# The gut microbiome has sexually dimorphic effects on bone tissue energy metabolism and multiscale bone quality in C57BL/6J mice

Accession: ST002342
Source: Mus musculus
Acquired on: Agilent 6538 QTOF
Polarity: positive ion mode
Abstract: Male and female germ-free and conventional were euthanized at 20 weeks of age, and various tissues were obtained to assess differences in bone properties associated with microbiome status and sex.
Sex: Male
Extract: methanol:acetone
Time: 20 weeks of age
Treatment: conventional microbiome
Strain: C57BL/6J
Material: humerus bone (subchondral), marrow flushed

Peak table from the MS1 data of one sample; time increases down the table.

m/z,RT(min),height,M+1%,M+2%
245.095,8.18,1.4e3,-,-
102.937,8.20,2.3e3,-,-
236.830,8.20,1.8e3,-,-
160.947,8.20,1.8e3,-,-
198.121,8.20,1.7e3,-,-
532.170,8.20,1.4e3,-,-
120.964,8.23,6.1e3,-,-
139.104,8.23,3.2e3,-,-
116.970,8.23,1.9e3,-,-
232.886,8.25,2.3e3,-,-
125.964,8.25,1.6e3,-,-
124.299,8.27,1.3e3,-,-
217.097,8.30,3.6e3,-,-
111.965,8.30,2.3e3,-,-
126.961,8.32,6.8e3,-,-
124.276,8.32,1.3e3,-,-
217.103,8.34,4.2e3,-,-
153.064,8.34,2.1e3,-,-
116.069,8.34,1.7e3,-,-
121.964,8.34,1.6e3,-,-
113.939,8.36,3.6e3,-,-
160.982,8.39,3.6e3,-,-
226.152,8.41,2.0e3,-,-
124.253,8.41,1.2e3,-,-
141.957,8.43,4.6e3,-,-
527.951,8.43,4.4e3,71,-
123.027,8.43,1.2e3,-,-
110.970,8.43,1.2e3,-,-
172.861,8.45,2.0e3,-,-
220.932,8.45,1.6e3,-,-
117.957,8.45,1.6e3,-,-
324.886,8.45,1.3e3,-,-
213.886,8.48,1.5e3,-,-
136.069,8.48,1.4e3,-,-
122.141,8.48,1.3e3,-,-
120.968,8.50,5.9e3,-,-
248.893,8.50,2.6e3,-,-
245.095,8.50,1.5e3,-,-
124.222,8.50,1.3e3,-,-
108.957,8.52,5.8e3,-,-
116.947,8.52,2.2e3,-,-
110.941,8.54,4.8e3,-,-
123.007,8.54,2.5e3,-,-
124.191,8.54,1.4e3,-,-
1259.931,8.54,1.2e3,-,-
241.877,8.54,1.1e3,-,-
214.136,8.57,2.6e3,-,-
159.965,8.59,1.7e3,-,-
221.874,8.59,1.5e3,-,-
121.964,8.59,1.4e3,-,-
125.960,8.61,1.7e3,-,-
305.148,8.64,2.0e3,-,-
198.121,8.66,1.5e3,-,-
124.229,8.66,1.4e3,-,-
305.154,8.68,2.2e3,-,-
135.923,8.68,2.1e3,-,-
112.976,8.68,1.7e3,-,-
115.956,8.70,5.7e3,-,-
126.961,8.70,5.1e3,-,-
166.133,8.70,2.7e3,-,-
243.936,8.70,1.1e3,-,-
124.198,8.73,1.4e3,-,-
114.088,8.75,1.7e3,-,-
557.299,8.77,3.4e3,74,-
139.100,8.77,2.9e3,-,-
172.856,8.77,1.9e3,-,-
318.871,8.77,1.4e3,-,-
112.939,8.77,1.1e3,-,-
110.974,8.79,1.7e3,-,-
104.954,8.79,1.0e3,-,-
158.946,8.82,2.2e3,-,-
124.357,8.82,1.1e3,-,-
205.905,8.84,3.8e3,-,-
128.960,8.84,2.6e3,-,-
241.877,8.86,1.7e3,-,-
213.886,8.86,1.6e3,-,-
124.210,8.86,1.4e3,-,-
158.972,8.86,1.1e3,-,-
231.905,8.89,5.2e3,-,-
201.883,8.89,2.9e3,-,-
148.105,8.89,2.1e3,-,-
130.155,8.89,1.5e3,-,-
220.875,8.89,1.4e3,-,-
132.099,8.89,1.4e3,-,-
324.886,8.89,1.1e3,-,-
137.106,8.91,4.8e3,-,-
167.152,8.91,1.4e3,-,-
175.915,8.91,1.2e3,-,-
571.976,8.93,3.1e3,-,-
123.054,8.93,2.4e3,-,-
102.088,8.93,1.6e3,-,-
160.947,8.93,1.5e3,-,-
132.899,8.95,1.7e3,-,-
110.970,8.95,1.5e3,-,-
130.998,8.95,1.4e3,-,-
111.940,8.98,6.2e3,-,-
120.907,8.98,2.1e3,-,-
148.093,8.98,1.5e3,-,-
217.097,9.00,3.7e3,-,-
159.965,9.00,1.8e3,-,-
